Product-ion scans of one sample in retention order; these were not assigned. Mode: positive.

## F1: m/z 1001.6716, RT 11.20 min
60.0825  0.10
71.0748  0.03
86.0983  0.29
98.9860  0.01
104.1090  0.64
125.0019  0.14
184.0761  0.76
339.2935  0.01
504.3514  0.04
522.3629  1.00

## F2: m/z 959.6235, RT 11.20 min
62.0617  0.08
69.0716  0.05
81.0716  0.04
86.0983  0.06
104.1089  0.10
184.0759  0.04
308.2994  0.03
339.2944  0.35
480.3152  1.00
959.6217  0.24

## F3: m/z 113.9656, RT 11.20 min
68.0512  0.64
72.9389  1.00
83.0873  0.12
86.0620  0.15
86.0732  0.72
90.9496  0.36
91.0029  0.29
100.0080  0.13
104.0838  0.21
113.9658  0.22

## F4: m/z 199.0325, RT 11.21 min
74.0982  0.25
78.9989  0.08
97.0095  0.21
106.9939  0.36
125.0045  1.00
128.9528  0.12
146.9636  0.10
148.0207  0.14
158.0052  0.43
176.0160  0.38

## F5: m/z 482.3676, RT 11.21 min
60.0825  0.13
71.0748  0.04
86.0983  0.29
98.9862  0.03
104.1090  1.00
125.0018  0.16
184.0761  0.21
341.3000  0.04
464.3099  0.04
482.3708  0.80

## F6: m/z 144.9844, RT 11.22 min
55.0195  0.01
57.0351  0.01
62.9308  0.27
71.0510  0.07
81.0352  0.02
99.0459  0.25
103.9574  0.05
121.9681  1.00
127.0411  0.06
144.9842  0.21

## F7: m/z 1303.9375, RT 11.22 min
56.0512  0.02
60.0825  0.10
71.0747  0.06
86.0983  0.41
98.9861  0.04
104.1089  0.26
125.0018  0.23
146.9837  0.02
184.0761  1.00
1303.9357  0.29

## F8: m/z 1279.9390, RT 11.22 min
56.0512  0.02
60.0825  0.10
71.0747  0.05
86.0983  0.40
98.9861  0.04
104.1089  0.22
125.0018  0.23
184.0761  1.00
1279.9360  0.33

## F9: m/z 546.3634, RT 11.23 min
60.0825  0.14
67.0560  0.02
71.0748  0.04
86.0983  0.42
98.9860  0.02
104.1089  0.70
125.0019  0.21
184.0761  0.77
528.3544  0.02
546.3631  1.00

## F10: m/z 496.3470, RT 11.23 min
57.0716  0.03
60.0825  0.15
71.0748  0.04
86.0983  0.39
104.1090  0.69
125.0019  0.20
184.0761  0.79
313.2794  0.03
478.3344  0.03
496.3469  1.00

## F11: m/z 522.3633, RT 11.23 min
60.0825  0.25
71.0748  0.07
86.0983  0.63
87.1016  0.19
104.1090  1.00
105.1123  0.33
125.0019  0.32
184.0761  0.90
185.0798  0.35
186.0806  0.27

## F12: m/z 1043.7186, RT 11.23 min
60.0825  0.14
71.0747  0.04
86.0983  0.40
104.1089  0.83
125.0018  0.18
184.0761  1.00
339.2944  0.02
504.3520  0.04
522.3631  0.03
1043.7181  0.64

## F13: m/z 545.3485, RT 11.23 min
60.0825  0.03
69.0716  0.03
71.0747  0.03
86.0983  0.15
104.1089  0.50
105.1122  0.13
146.9839  0.15
340.2972  0.06
486.2740  0.17
545.3483  1.00

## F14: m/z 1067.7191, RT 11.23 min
60.0825  0.16
71.0747  0.06
86.0983  0.48
104.1089  1.00
125.0018  0.21
184.0760  0.94
308.9763  0.03
485.2722  0.03
486.2744  0.03
1067.7156  0.80

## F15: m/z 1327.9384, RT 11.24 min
56.0511  0.03
60.0825  0.10
71.0747  0.07
86.0983  0.44
98.9860  0.05
104.1089  0.28
125.0018  0.24
146.9840  0.03
184.0760  1.00
1327.9355  0.32

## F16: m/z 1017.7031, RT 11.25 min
60.0825  0.15
71.0747  0.05
86.0983  0.42
98.9862  0.02
104.1090  0.84
125.0018  0.20
184.0761  1.00
496.3475  0.02
504.3517  0.03
1017.7023  0.62

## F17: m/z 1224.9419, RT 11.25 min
56.0511  0.02
60.0825  0.09
71.0747  0.05
86.0983  0.39
98.9861  0.03
104.1089  0.18
125.0019  0.24
184.0761  1.00
1224.9420  0.35

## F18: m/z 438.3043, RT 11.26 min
55.0559  0.03
56.0511  0.03
69.0716  0.04
84.0826  0.08
98.9858  0.02
155.0125  0.02
266.2878  0.43
284.2990  0.15
420.2932  0.05
438.3039  1.00

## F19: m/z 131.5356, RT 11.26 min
62.0050  0.02
66.0876  0.02
69.0715  0.05
86.0983  1.00
88.0060  0.23
97.0114  0.25
99.9129  0.02
106.0167  0.03
111.0219  0.06
115.9660  0.05

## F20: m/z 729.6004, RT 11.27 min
60.0825  0.08
71.0748  0.03
86.0983  0.36
98.9861  0.03
104.1089  0.04
125.0018  0.23
184.0761  1.00
729.6004  0.61

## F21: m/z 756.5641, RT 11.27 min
56.0511  0.01
60.0825  0.09
71.0748  0.04
86.0983  0.40
98.9861  0.03
104.1090  0.03
125.0019  0.25
184.0761  1.00
756.5635  0.63

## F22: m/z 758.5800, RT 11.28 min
60.0825  0.08
71.0747  0.04
86.0983  0.38
98.9860  0.03
104.1090  0.02
125.0019  0.24
184.0761  1.00
758.5795  0.64

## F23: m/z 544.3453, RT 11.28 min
60.0825  0.03
69.0717  0.03
71.0747  0.02
83.0874  0.02
86.0983  0.15
104.1090  0.59
146.9840  0.14
339.2940  0.08
485.2708  0.20
544.3451  1.00

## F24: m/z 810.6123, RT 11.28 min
60.0825  0.14
71.0747  0.07
86.0983  0.49
104.1089  0.70
105.1121  0.04
125.0018  0.26
184.0761  1.00
522.3630  0.09
523.3668  0.04
810.6107  0.34

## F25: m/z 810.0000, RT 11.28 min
60.0825  0.13
71.0747  0.06
86.0983  0.50
104.1090  0.68
125.0019  0.25
184.0761  1.00
185.0795  0.05
522.3630  0.16
523.3660  0.04
810.0002  0.22

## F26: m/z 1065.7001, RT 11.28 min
60.0825  0.08
69.0716  0.03
71.0748  0.05
86.0983  0.25
104.1090  1.00
146.9840  0.21
339.2943  0.09
485.2709  0.58
544.3463  0.05
1065.7013  0.80

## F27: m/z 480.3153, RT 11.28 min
55.0559  0.06
62.0618  0.15
69.0716  0.07
81.0717  0.05
83.0875  0.06
86.0982  0.04
308.2979  0.05
339.2944  0.35
462.3051  0.21
480.3141  1.00

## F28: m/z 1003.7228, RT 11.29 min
60.0825  0.12
71.0747  0.03
86.0983  0.28
98.9861  0.02
104.1090  1.00
125.0019  0.15
184.0761  0.36
482.3675  0.05
522.3630  0.02
1003.7224  0.47

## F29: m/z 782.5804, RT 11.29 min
60.0825  0.09
71.0748  0.04
86.0983  0.41
98.9862  0.03
104.1089  0.03
125.0019  0.25
184.0761  1.00
782.5801  0.64

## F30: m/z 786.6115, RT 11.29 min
60.0825  0.08
71.0747  0.04
86.0983  0.39
98.9861  0.03
104.1089  0.03
125.0018  0.25
184.0761  1.00
185.0796  0.03
186.0809  0.01
786.6088  0.61

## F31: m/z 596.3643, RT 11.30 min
60.0825  0.10
71.0747  0.04
86.0983  0.45
98.9859  0.02
104.1089  0.05
125.0018  0.27
184.0761  1.00
596.3641  0.73

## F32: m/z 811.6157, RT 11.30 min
60.0825  0.13
71.0747  0.06
86.0983  0.49
87.1015  0.05
104.1089  0.48
125.0018  0.26
184.0761  1.00
185.0796  0.09
522.3631  0.05
811.6230  0.32

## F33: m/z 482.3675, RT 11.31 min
57.0715  0.02
60.0825  0.14
71.0747  0.04
71.0872  0.02
86.0983  0.29
98.9863  0.02
104.1090  1.00
125.0019  0.17
184.0761  0.21
482.3676  0.85

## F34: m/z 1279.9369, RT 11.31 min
56.0511  0.01
60.0825  0.10
71.0747  0.05
86.0983  0.37
98.9861  0.03
104.1089  0.23
125.0018  0.21
184.0761  1.00
1279.9357  0.30

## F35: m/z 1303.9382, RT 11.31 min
56.0511  0.02
60.0825  0.10
71.0747  0.06
86.0983  0.37
98.9861  0.03
104.1089  0.24
125.0019  0.22
184.0761  1.00
504.3527  0.01
1303.9359  0.39

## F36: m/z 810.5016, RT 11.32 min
60.0825  0.11
71.0747  0.06
86.0983  0.46
98.9860  0.03
104.1089  0.39
125.0018  0.25
184.0761  1.00
185.0798  0.02
522.3629  0.05
810.5054  0.04

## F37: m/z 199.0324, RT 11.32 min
74.0982  0.25
97.0095  0.22
106.9939  0.38
125.0046  1.00
128.9529  0.16
146.9636  0.19
148.0207  0.18
158.0052  0.40
158.9637  0.11
176.0160  0.40

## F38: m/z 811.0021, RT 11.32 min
60.0825  0.10
71.0747  0.05
86.0983  0.43
87.1016  0.02
98.9861  0.03
104.1089  0.19
125.0018  0.25
184.0760  1.00
185.0796  0.04
811.0015  0.06

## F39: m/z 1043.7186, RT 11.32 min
60.0825  0.14
71.0747  0.04
86.0983  0.38
104.1090  0.80
125.0019  0.18
184.0761  1.00
339.2953  0.02
504.3530  0.04
522.3651  0.04
1043.7186  0.67

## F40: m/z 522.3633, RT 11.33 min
60.0825  0.23
86.0983  0.58
87.1016  0.17
104.1089  1.00
105.1122  0.29
125.0019  0.31
184.0760  0.88
185.0796  0.37
186.0806  0.28
506.3587  0.06

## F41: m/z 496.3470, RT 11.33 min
57.0715  0.02
60.0825  0.12
71.0748  0.04
86.0983  0.40
104.1090  0.67
125.0018  0.19
184.0761  0.77
313.2777  0.02
478.3351  0.03
496.3467  1.00

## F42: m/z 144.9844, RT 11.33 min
57.0351  0.02
62.9308  0.29
71.0510  0.07
81.0352  0.02
93.0385  0.02
99.0460  0.27
103.9574  0.05
121.9682  1.00
127.0411  0.06
144.9843  0.23

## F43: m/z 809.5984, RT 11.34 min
60.0825  0.11
71.0747  0.06
86.0983  0.47
87.1016  0.05
104.1089  0.23
125.0018  0.27
184.0761  1.00
185.0796  0.12
522.3626  0.05
809.5934  0.56

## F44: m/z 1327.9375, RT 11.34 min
56.0512  0.02
60.0824  0.11
71.0747  0.07
86.0983  0.44
98.9861  0.04
104.1089  0.28
125.0018  0.22
146.9840  0.02
184.0760  1.00
1327.9351  0.37

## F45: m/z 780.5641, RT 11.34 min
60.0825  0.08
67.0559  0.03
71.0747  0.05
81.0718  0.03
86.0983  0.47
104.1090  0.03
125.0018  0.24
146.9839  0.10
184.0760  1.00
780.5639  0.90

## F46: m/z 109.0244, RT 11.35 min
74.9994  0.05
77.0029  0.08
78.0006  0.03
84.0046  0.03
86.0083  1.00
87.0059  0.23
95.0135  0.12
96.0111  0.04
98.0155  0.16
109.0243  0.11

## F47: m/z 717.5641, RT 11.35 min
60.0825  0.07
71.0747  0.03
86.0983  0.37
98.9861  0.02
104.1089  0.04
125.0018  0.24
184.0761  1.00
576.5135  0.02

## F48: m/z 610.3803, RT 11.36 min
60.0825  0.10
71.0747  0.03
86.0983  0.40
98.9862  0.03
104.1090  0.03
125.0019  0.26
184.0761  1.00
610.3797  0.85

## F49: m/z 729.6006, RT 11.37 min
60.0825  0.09
71.0747  0.04
86.0983  0.36
98.9861  0.03
104.1090  0.04
125.0018  0.23
184.0761  1.00
729.6006  0.58

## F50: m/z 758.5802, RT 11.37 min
56.0512  0.01
60.0825  0.09
71.0748  0.03
86.0983  0.37
98.9860  0.03
104.1089  0.03
125.0019  0.23
184.0761  1.00
758.5798  0.68

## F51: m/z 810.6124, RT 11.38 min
56.0512  0.01
60.0825  0.08
71.0747  0.04
86.0983  0.39
98.9861  0.04
104.1089  0.04
125.0019  0.25
184.0761  1.00
185.0795  0.02
810.6115  0.59

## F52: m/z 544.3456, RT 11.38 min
60.0825  0.03
69.0717  0.03
71.0748  0.03
86.0983  0.17
104.1090  0.55
146.9839  0.13
184.0761  0.03
339.2940  0.07
485.2707  0.17
544.3453  1.00

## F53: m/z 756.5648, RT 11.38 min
60.0825  0.09
71.0747  0.04
86.0983  0.38
98.9860  0.03
104.1089  0.03
125.0018  0.24
184.0761  1.00
756.5635  0.63

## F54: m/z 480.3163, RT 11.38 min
57.0352  0.03
60.0825  0.19
71.0747  0.11
86.0983  0.83
98.9861  0.06
104.1090  1.00
125.0018  0.58
181.0286  0.18
184.0760  0.45
240.1029  0.11

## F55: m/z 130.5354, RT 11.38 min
67.9366  0.14
84.0462  0.71
84.0826  0.86
85.0086  0.57
88.0060  0.13
97.0097  1.00
97.0171  0.16
108.0248  0.41
120.0256  0.30
125.9632  0.13

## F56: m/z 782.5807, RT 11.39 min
60.0825  0.09
71.0747  0.03
86.0983  0.36
98.9861  0.03
104.1090  0.03
125.0018  0.23
184.0761  1.00
782.5801  0.66

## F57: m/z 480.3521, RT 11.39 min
60.0825  0.10
71.0747  0.05
86.0983  0.46
98.9861  0.03
104.1089  0.55
125.0019  0.32
181.0285  0.10
184.0760  0.25
240.1028  0.06
480.3521  1.00

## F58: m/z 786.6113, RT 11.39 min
60.0825  0.09
71.0747  0.04
86.0983  0.38
87.1015  0.01
98.9861  0.03
104.1089  0.03
125.0018  0.23
184.0760  1.00
185.0797  0.03
786.6089  0.54

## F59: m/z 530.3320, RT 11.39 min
62.0617  0.12
67.0559  0.08
79.0560  0.05
81.0717  0.06
91.0560  0.05
93.0719  0.05
95.0875  0.04
389.3098  0.08
512.3212  0.12
530.3314  1.00

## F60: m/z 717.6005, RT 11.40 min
60.0825  0.09
71.0747  0.04
86.0983  0.37
98.9860  0.03
104.1089  0.04
125.0018  0.24
184.0761  1.00
576.5151  0.02

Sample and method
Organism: Homo sapiens
Study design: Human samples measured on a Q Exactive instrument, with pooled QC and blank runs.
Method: Q Exactive
Study: data grenoble-08-06-2020-blabla
MassIVE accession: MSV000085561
